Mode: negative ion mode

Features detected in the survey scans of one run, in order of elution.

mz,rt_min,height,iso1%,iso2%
109.940,23.30,7.2e5,-,-
83.024,23.30,5.8e5,-,-
239.031,23.30,4.2e5,-,-
211.517,23.30,3.8e5,-,-
289.998,23.30,2.8e5,-,-
285.027,23.30,2.6e5,-,-
329.016,23.30,2.4e5,-,-
297.035,23.30,1.9e5,-,-
303.037,23.30,1.9e5,-,-
330.998,23.30,1.8e5,-,-
306.037,23.30,1.4e5,-,-
340.021,23.30,1.1e5,-,-
220.146,23.30,1.0e5,-,-
165.006,23.34,9.9e5,19,-
204.999,23.34,6.4e5,-,-
114.008,23.34,5.1e5,-,-
318.037,23.34,5.0e5,-,-
276.015,23.34,1.9e5,-,-
290.042,23.34,1.6e5,-,-
307.021,23.34,1.5e5,-,-
95.024,23.34,1.5e5,-,-
275.031,23.34,1.5e5,-,-
140.992,23.34,1.4e5,-,-
204.023,23.34,1.2e5,-,-
367.032,23.37,1.7e6,22,-
144.044,23.37,1.2e6,-,-
346.042,23.37,1.2e6,-,-
255.521,23.37,1.1e6,32,-
289.010,23.37,6.5e5,-,-
288.026,23.37,5.4e5,-,-
149.509,23.37,4.8e5,-,-
356.063,23.37,3.5e5,-,-
102.008,23.37,2.9e5,-,-
361.043,23.37,1.3e5,-,-
242.015,23.37,1.2e5,-,-
357.048,23.40,5.5e5,-,-
103.013,23.40,4.5e5,-,-
245.021,23.40,2.7e5,-,-
285.016,23.40,1.5e5,-,-
344.016,23.40,1.2e5,-,-
277.030,23.44,3.5e5,-,-
194.019,23.44,2.0e5,-,-
178.019,23.44,1.7e5,-,-
352.041,23.44,1.7e5,-,-
93.000,23.44,1.3e5,-,-
190.517,23.44,1.2e5,-,-
264.034,23.44,1.2e5,-,-
180.522,23.47,9.9e5,26,-
138.939,23.47,4.2e5,-,-
331.032,23.47,3.2e5,-,-
241.047,23.47,2.5e5,-,-
237.015,23.47,1.7e5,-,-
395.026,23.47,1.6e5,-,-
96.976,23.47,1.4e5,-,-
123.018,23.47,1.2e5,-,-
106.040,23.51,9.0e5,-,-
213.185,23.51,2.9e5,-,-
316.021,23.51,2.8e5,-,-
205.007,23.51,2.5e5,-,-
247.019,23.51,2.3e5,-,-
124.014,23.51,1.3e5,-,-
257.021,23.54,2.4e5,-,-
77.013,23.54,1.9e5,-,-
160.507,23.54,1.1e5,-,-
98.034,23.54,1.0e5,-,-
225.015,23.57,1.4e6,9,-
308.992,23.57,3.4e5,-,-
284.041,23.57,3.2e5,-,-
249.015,23.57,3.1e5,-,-
207.017,23.57,2.8e5,-,-
248.079,23.57,2.0e5,-,-
183.510,23.57,1.9e5,-,-
274.047,23.57,1.5e5,-,-
384.058,23.60,6.1e5,28,-
153.019,23.60,2.8e5,-,-
125.002,23.60,2.8e5,-,-
95.979,23.60,2.1e5,-,-
208.039,23.60,1.6e5,-,-
278.007,23.60,1.3e5,-,-
128.070,23.60,1.2e5,-,-
278.042,23.60,1.1e5,-,-
109.940,23.63,8.7e5,-,-
213.004,23.63,7.2e5,-,-
138.939,23.63,5.0e5,-,-
332.016,23.63,4.1e5,-,-
136.941,23.63,3.2e5,-,-
375.048,23.63,3.2e5,-,-
137.509,23.63,2.6e5,-,-
187.020,23.63,2.3e5,-,-
242.031,23.63,1.6e5,-,-
260.041,23.63,1.3e5,-,-
290.042,23.63,1.2e5,-,-
111.936,23.66,3.7e5,-,-
183.504,23.66,2.1e5,-,-
238.107,23.66,1.8e5,-,-
152.070,23.66,1.4e5,-,-
343.032,23.70,7.3e5,-,-
124.993,23.70,6.3e5,-,-
137.011,23.70,3.9e5,-,-
93.033,23.70,2.1e5,-,-
